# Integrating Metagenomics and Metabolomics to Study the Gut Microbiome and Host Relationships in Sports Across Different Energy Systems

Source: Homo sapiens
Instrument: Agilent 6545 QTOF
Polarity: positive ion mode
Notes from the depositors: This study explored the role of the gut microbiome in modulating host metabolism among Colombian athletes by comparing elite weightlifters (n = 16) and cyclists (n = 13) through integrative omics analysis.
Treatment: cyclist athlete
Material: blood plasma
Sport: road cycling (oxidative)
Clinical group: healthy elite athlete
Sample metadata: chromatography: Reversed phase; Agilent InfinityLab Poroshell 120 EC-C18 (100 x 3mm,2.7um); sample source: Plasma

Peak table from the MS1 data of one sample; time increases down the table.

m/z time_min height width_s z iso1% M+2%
118.943 10.89 1.1e3 25 - - -
1064.636 10.90 6.9e3 4 - - -
609.229 10.90 6.4e3 5 1 41 48
361.275 10.90 5.9e3 5 1 35 -
398.326 10.90 4.9e3 12 1 32 -
483.248 10.90 4.6e3 4 - - -
574.261 10.90 4.2e3 4 - - -
658.291 10.90 3.5e3 5 1 37 -
804.552 10.90 3.4e3 10 - - -
640.286 10.90 3.0e3 4 - - -
630.296 10.90 3.0e3 4 - - -
865.341 10.90 2.9e3 4 - - -
829.320 10.90 2.8e3 4 - - -
642.248 10.90 2.8e3 6 - - -
240.100 10.90 2.7e3 4 - - -
677.217 10.90 2.4e3 5 1 50 39
622.266 10.90 2.3e3 5 - - -
585.252 10.90 1.9e3 4 - - -
1083.638 10.90 1.8e3 4 - - -
667.187 10.90 1.7e3 5 - - -
588.314 10.90 1.7e3 5 - - -
258.110 10.90 1.6e3 5 - - -
646.268 10.90 1.4e3 5 - - -
658.223 10.90 1.2e3 5 - - -
674.264 10.90 1.2e3 4 - - -
398.328 10.92 7.1e3 9 - - -
603.292 10.92 6.7e3 5 1 60 18
135.117 10.92 1.7e3 6 - - -
643.283 10.92 1.3e3 7 - - -
504.306 10.94 7.1e3 4 - - -
780.553 10.94 3.1e3 8 - - -
140.068 10.94 1.3e3 14 - - -
365.289 10.94 1.1e3 4 - - -
643.255 10.95 2.5e3 7 - - -
646.474 10.97 1.2e3 4 - - -
470.371 10.97 1.1e3 5 - - -
558.421 10.97 1.1e3 4 - - -
158.154 10.99 1.1e3 18 - - -
494.325 11.00 5.8e3 7 - - -
295.227 11.00 2.9e3 7 - - -
415.321 11.02 1.6e3 6 - - -
293.176 11.03 3.6e3 4 - - -
118.967 11.03 1.2e3 9 - - -
117.935 11.05 2.0e3 6 - - -
97.953 11.05 1.1e3 5 - - -
460.283 11.07 5.5e3 4 - - -
955.580 11.07 5.3e3 4 - - -
306.280 11.07 3.3e3 4 - - -
577.210 11.07 2.8e3 4 - - -
385.276 11.07 1.5e3 4 - - -
263.237 11.07 1.4e3 9 - - -
409.221 11.07 1.3e3 8 - - -
823.295 11.07 1.1e3 4 - - -
95.086 11.07 1.1e3 12 - - -
508.341 11.08 2.8e3 4 - - -
759.627 11.08 1.3e3 11 - - -
786.654 11.08 1.2e3 12 - - -
361.274 11.10 4.8e3 4 - - -
590.319 11.12 4.2e3 4 1 35 -
997.626 11.12 4.1e3 4 - - -
573.261 11.12 1.3e3 4 - - -
923.108 11.12 1.2e3 8 - - -
258.110 11.13 6.5e3 5 - - -
1083.638 11.13 5.5e3 5 1 52 -
790.989 11.13 5.5e3 5 2 109 -
1059.147 11.13 5.3e3 4 - - -
798.979 11.13 5.2e3 5 2 90 -
532.322 11.13 5.1e3 4 2 64 -
531.324 11.13 5.1e3 5 2 71 -
865.343 11.13 4.9e3 6 1 36 -
637.419 11.13 4.4e3 5 1 38 -
604.293 11.13 3.8e3 6 1 33 -
1091.630 11.13 3.6e3 4 - - -
591.262 11.13 3.1e3 5 - - -
240.100 11.13 2.9e3 4 - - -
615.263 11.13 2.6e3 6 1 60 50
578.259 11.13 2.1e3 6 1 56 -
521.135 11.13 1.9e3 5 - - -
312.029 11.13 1.7e3 5 - - -
801.984 11.13 1.6e3 5 2 140 -
483.249 11.15 4.8e3 6 1 32 -
819.462 11.15 4.8e3 4 2 82 -
1090.129 11.15 3.3e3 4 2 157 -
588.315 11.15 2.8e3 6 1 59 -
166.063 11.15 2.5e3 4 - - -
820.966 11.15 2.1e3 4 - - -
817.454 11.15 2.0e3 5 2 105 -
807.337 11.15 1.4e3 6 - - -
521.103 11.15 1.3e3 4 - - -
804.487 11.17 6.0e3 4 - - -
558.795 11.17 4.3e3 5 1 43 -
818.460 11.17 4.2e3 5 - - -
1074.655 11.17 4.2e3 4 2 95 -
526.331 11.17 3.1e3 4 - - -
815.984 11.17 2.3e3 4 2 77 -
598.259 11.17 2.1e3 4 - - -
802.988 11.17 1.9e3 5 2 118 -
622.265 11.17 1.7e3 7 - - -
830.458 11.17 1.6e3 5 2 144 -
559.342 11.17 1.5e3 5 - - -
1087.152 11.17 1.4e3 4 - - -
499.224 11.17 1.4e3 6 - - -
612.234 11.17 1.2e3 8 - - -
887.323 11.17 1.2e3 8 - - -
148.532 11.17 1.2e3 5 - - -
814.990 11.17 1.1e3 4 - - -
586.308 11.18 3.3e3 4 - - -
643.256 11.18 3.2e3 5 1 50 -
630.297 11.18 3.1e3 8 1 42 -
806.567 11.18 2.4e3 13 - - -
642.247 11.18 2.2e3 9 - - -
640.286 11.18 1.8e3 4 - - -
603.262 11.18 1.6e3 7 - - -
688.247 11.18 1.2e3 7 - - -
889.339 11.18 1.1e3 4 - - -
609.230 11.20 4.2e3 9 - - -
658.291 11.20 4.1e3 8 1 51 -
811.602 11.20 1.3e3 11 - - -
669.185 11.20 1.2e3 4 - - -
711.241 11.20 1.2e3 5 - - -
222.112 11.22 1.4e3 5 - - -
496.340 11.23 4.6e3 6 1 35 -
118.943 11.23 1.6e3 9 - - -
448.343 11.25 5.6e3 5 1 39 -
77.941 11.25 2.9e3 29 - - -
118.098 11.25 1.2e3 26 - - -
133.101 11.27 2.9e3 6 - - -
242.284 11.27 2.3e3 5 - - -
109.101 11.27 1.4e3 29 - - -
279.232 11.27 1.4e3 27 - - -
165.091 11.27 1.0e3 8 - - -
315.196 11.28 6.4e3 5 1 16 -
570.355 11.28 5.2e3 5 1 36 -
105.070 11.28 2.5e3 6 - - -
189.091 11.28 2.2e3 4 - - -
337.177 11.28 1.6e3 5 - - -
98.951 11.28 1.1e3 9 - - -
478.293 11.30 3.5e3 4 1 27 -
113.963 11.30 1.5e3 11 - - -
158.190 11.30 1.3e3 8 - - -
102.013 11.30 1.0e3 8 - - -
454.293 11.32 5.9e3 4 1 24 -
313.274 11.32 5.5e3 9 1 26 -
117.935 11.32 1.6e3 28 - - -
333.334 11.32 1.2e3 5 - - -
67.998 11.33 1.5e3 8 - - -
451.156 11.33 1.2e3 18 - - -
522.346 11.36 6.4e3 5 - - -
542.323 11.36 6.0e3 5 1 32 -
606.296 11.36 2.3e3 6 - - -
346.009 11.36 1.4e3 26 - - -
84.937 11.36 1.2e3 17 - - -
459.249 11.38 6.2e3 5 - - -
522.797 11.38 4.9e3 4 2 88 -
258.110 11.38 3.9e3 4 - - -
1074.597 11.38 3.8e3 3 1 70 -
780.554 11.38 3.6e3 24 - - -
166.063 11.38 3.5e3 3 - - -
634.292 11.38 2.9e3 8 1 30 -
1017.674 11.38 2.9e3 4 - - -
663.245 11.38 2.7e3 7 1 55 -
564.315 11.38 2.5e3 6 - - -
185.103 11.38 1.7e3 4 - - -
565.317 11.38 1.5e3 4 - - -
533.788 11.38 1.4e3 4 - - -
578.256 11.38 1.4e3 6 - - -
823.332 11.38 1.4e3 4 - - -
783.337 11.38 1.2e3 4 - - -
601.244 11.38 1.2e3 6 - - -
820.528 11.38 1.2e3 7 1 83 -
593.261 11.38 1.1e3 4 - - -
482.284 11.38 1.1e3 5 - - -
585.230 11.40 5.0e3 6 1 42 37
579.263 11.40 4.0e3 6 - - -
841.343 11.40 3.6e3 5 1 45 -
618.248 11.40 3.4e3 6 1 47 -
240.100 11.40 3.1e3 4 - - -
524.301 11.40 3.1e3 4 - - -
598.266 11.40 3.1e3 6 1 42 53
830.557 11.40 3.1e3 5 1 56 -
566.307 11.40 2.9e3 5 - - -
580.293 11.40 2.5e3 5 1 59 -
591.263 11.40 2.5e3 5 - - -
805.320 11.40 2.1e3 5 - - -
277.216 11.40 1.7e3 7 - - -
588.233 11.40 1.6e3 5 - - -
830.497 11.40 1.6e3 8 - - -
862.434 11.40 1.2e3 4 - - -
601.262 11.40 1.2e3 7 - - -
852.481 11.40 1.1e3 4 - - -
272.222 11.40 1.1e3 7 - - -
616.286 11.41 2.4e3 6 - - -
653.215 11.41 2.2e3 6 1 43 -
759.625 11.41 1.9e3 7 - - -
863.322 11.41 1.5e3 5 - - -
528.310 11.43 2.8e3 5 - - -
437.373 11.43 2.3e3 4 - - -
506.361 11.43 1.8e3 5 - - -
102.947 11.43 1.4e3 11 - - -
372.310 11.43 1.3e3 4 - - -
